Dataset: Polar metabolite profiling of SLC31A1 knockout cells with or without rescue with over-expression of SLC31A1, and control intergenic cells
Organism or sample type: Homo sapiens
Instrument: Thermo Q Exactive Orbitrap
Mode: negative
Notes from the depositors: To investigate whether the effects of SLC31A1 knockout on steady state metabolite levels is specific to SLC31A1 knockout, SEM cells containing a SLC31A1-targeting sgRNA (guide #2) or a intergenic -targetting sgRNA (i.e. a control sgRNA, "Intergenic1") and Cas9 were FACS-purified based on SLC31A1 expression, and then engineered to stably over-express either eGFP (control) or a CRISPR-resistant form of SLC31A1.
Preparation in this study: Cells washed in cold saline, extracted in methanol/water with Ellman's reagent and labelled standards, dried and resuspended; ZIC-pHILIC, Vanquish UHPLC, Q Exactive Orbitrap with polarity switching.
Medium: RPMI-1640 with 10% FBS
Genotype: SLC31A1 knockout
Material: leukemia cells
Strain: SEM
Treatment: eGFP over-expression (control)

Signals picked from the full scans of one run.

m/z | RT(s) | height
233.011 | 635 | 9.1e5
242.945 | 635 | 5.4e5
361.023 | 635 | 5.3e5
427.042 | 635 | 3.8e5
456.993 | 635 | 3.8e5
479.949 | 635 | 3.7e5
231.027 | 635 | 3.3e5
262.950 | 635 | 3.2e5
170.939 | 635 | 3.1e5
437.019 | 636 | 9.7e5
415.037 | 636 | 3.7e6
310.988 | 636 | 1.3e6
245.939 | 636 | 1.1e6
266.999 | 636 | 7.7e5
118.999 | 636 | 6.8e5
189.021 | 636 | 6.3e5
438.983 | 636 | 4.3e5
440.999 | 636 | 4.2e5
399.042 | 637 | 4.4e5
96.977 | 638 | 9.6e5
110.025 | 638 | 3.0e5
379.033 | 639 | 1.7e6
602.988 | 639 | 9.1e5
127.004 | 639 | 8.6e5
220.046 | 639 | 4.5e5
232.925 | 639 | 4.1e5
156.960 | 639 | 3.9e5
242.031 | 639 | 2.8e5
453.994 | 640 | 1.4e6
272.883 | 641 | 4.1e5
166.054 | 641 | 3.8e5
184.025 | 641 | 2.7e5
103.004 | 643 | 1.4e6
229.012 | 643 | 8.4e5
495.893 | 643 | 6.1e5
205.035 | 643 | 4.8e5
302.052 | 643 | 4.4e5
394.987 | 643 | 4.3e5
641.945 | 643 | 4.2e5
125.007 | 643 | 4.0e5
248.971 | 643 | 3.7e5
110.991 | 643 | 3.4e5
138.986 | 643 | 3.1e5
263.041 | 643 | 2.9e5
449.939 | 644 | 3.6e5
394.031 | 644 | 1.6e6
480.983 | 644 | 4.0e5
423.983 | 645 | 4.5e5
376.021 | 646 | 2.6e6
365.017 | 646 | 1.4e6
174.947 | 646 | 6.5e5
572.977 | 646 | 5.9e5
322.045 | 646 | 4.4e5
259.022 | 647 | 1.2e6
419.928 | 647 | 9.9e5
78.959 | 647 | 2.3e6
142.944 | 647 | 2.2e6
355.016 | 647 | 1.0e6
194.946 | 647 | 7.9e5
316.937 | 647 | 7.5e5
176.936 | 647 | 7.2e5
203.000 | 647 | 7.0e5
216.928 | 647 | 4.4e5
298.927 | 647 | 3.2e5
226.018 | 647 | 3.1e5
143.944 | 647 | 2.8e5
502.952 | 647 | 2.8e5
178.884 | 649 | 8.1e5
88.988 | 649 | 7.2e5
175.025 | 649 | 5.9e5
296.963 | 649 | 3.9e5
131.015 | 649 | 3.8e5
197.895 | 649 | 3.3e5
362.983 | 651 | 1.2e6
282.967 | 651 | 8.4e5
333.027 | 651 | 6.1e5
362.971 | 651 | 4.2e5
218.035 | 651 | 4.0e5
333.060 | 652 | 2.7e6
362.978 | 652 | 1.9e6
196.895 | 652 | 3.3e6
71.014 | 652 | 1.6e6
198.986 | 652 | 8.1e5
179.048 | 652 | 6.0e5
90.752 | 652 | 5.2e5
492.943 | 652 | 4.5e5
236.041 | 652 | 4.0e5
224.978 | 652 | 3.7e5
304.996 | 652 | 3.4e5
123.009 | 652 | 3.0e5
304.036 | 652 | 3.0e5
445.020 | 652 | 2.8e5
338.989 | 653 | 5.8e5
274.025 | 654 | 3.0e6
268.916 | 654 | 2.9e6
76.970 | 654 | 1.8e6
290.020 | 654 | 1.3e6
305.032 | 654 | 1.2e6
246.030 | 654 | 1.1e6
205.052 | 654 | 9.9e5
236.988 | 654 | 7.9e5
201.038 | 654 | 7.5e5
215.033 | 654 | 7.5e5
277.032 | 654 | 6.3e5
105.015 | 654 | 6.2e5
354.989 | 654 | 5.8e5
362.029 | 654 | 4.6e5
299.015 | 654 | 4.5e5
351.027 | 654 | 4.2e5
193.035 | 654 | 3.7e5
519.057 | 654 | 3.5e5
285.019 | 654 | 3.4e5
208.993 | 654 | 3.4e5
239.023 | 654 | 2.7e5
564.964 | 655 | 1.2e6
320.067 | 655 | 4.5e5
432.965 | 655 | 3.1e5
348.026 | 655 | 3.2e6
219.031 | 655 | 1.7e6
105.023 | 655 | 6.0e5
359.120 | 655 | 4.6e5
177.040 | 655 | 4.4e5
430.959 | 655 | 4.3e5
159.030 | 655 | 3.9e5
367.033 | 655 | 3.8e5
308.992 | 655 | 3.6e5
85.030 | 655 | 3.6e5
378.049 | 655 | 3.3e5
150.980 | 655 | 2.8e5
352.982 | 656 | 1.0e6
474.949 | 656 | 4.4e5
278.982 | 656 | 4.0e5
170.993 | 657 | 3.1e6
321.064 | 657 | 1.7e6
422.039 | 657 | 1.7e6
99.009 | 657 | 1.6e6
100.934 | 657 | 8.3e5
293.069 | 657 | 7.9e5
88.988 | 657 | 7.8e5
221.012 | 657 | 7.7e5
319.031 | 657 | 7.0e5
141.019 | 657 | 6.0e5
192.051 | 657 | 5.7e5
443.030 | 657 | 5.7e5
283.030 | 657 | 5.6e5
154.996 | 657 | 5.0e5
421.043 | 657 | 4.8e5
353.507 | 657 | 4.8e5
221.030 | 657 | 4.6e5
359.948 | 657 | 4.3e5
391.032 | 657 | 4.0e5
292.020 | 657 | 3.9e5
110.991 | 657 | 3.5e5
348.037 | 657 | 3.0e5
225.061 | 657 | 2.9e5
371.538 | 657 | 2.8e5
217.030 | 657 | 2.8e5
403.033 | 657 | 2.8e5
396.972 | 658 | 1.8e6
445.054 | 659 | 2.9e6
395.064 | 659 | 2.6e6
360.944 | 659 | 1.3e6
708.022 | 659 | 1.2e6
280.978 | 659 | 1.2e6
392.028 | 659 | 9.6e5
277.929 | 659 | 8.1e5
107.024 | 659 | 7.8e5
394.068 | 659 | 7.4e5
375.938 | 659 | 7.3e5
125.024 | 659 | 6.7e5
358.956 | 659 | 6.7e5
127.004 | 659 | 5.5e5
144.923 | 659 | 5.2e5
168.984 | 659 | 4.9e5
274.935 | 659 | 4.6e5
204.944 | 659 | 3.6e5
312.464 | 659 | 3.4e5
744.084 | 659 | 3.1e5
274.872 | 659 | 2.9e5
216.992 | 659 | 2.8e5
452.050 | 659 | 2.8e5
108.992 | 659 | 2.7e5
625.934 | 660 | 1.3e6
705.970 | 660 | 6.6e5
232.939 | 660 | 5.7e5
335.007 | 660 | 4.8e5
428.028 | 660 | 4.2e5
513.974 | 660 | 3.5e5
351.074 | 660 | 3.5e5
206.031 | 660 | 3.2e5
316.954 | 660 | 3.2e5
100.040 | 660 | 3.0e5
279.981 | 661 | 3.8e5
289.033 | 662 | 1.6e6
264.474 | 662 | 1.6e6
198.004 | 662 | 8.1e5
563.935 | 662 | 5.2e5
105.015 | 662 | 4.9e5
259.927 | 662 | 3.3e5
334.047 | 662 | 3.0e5
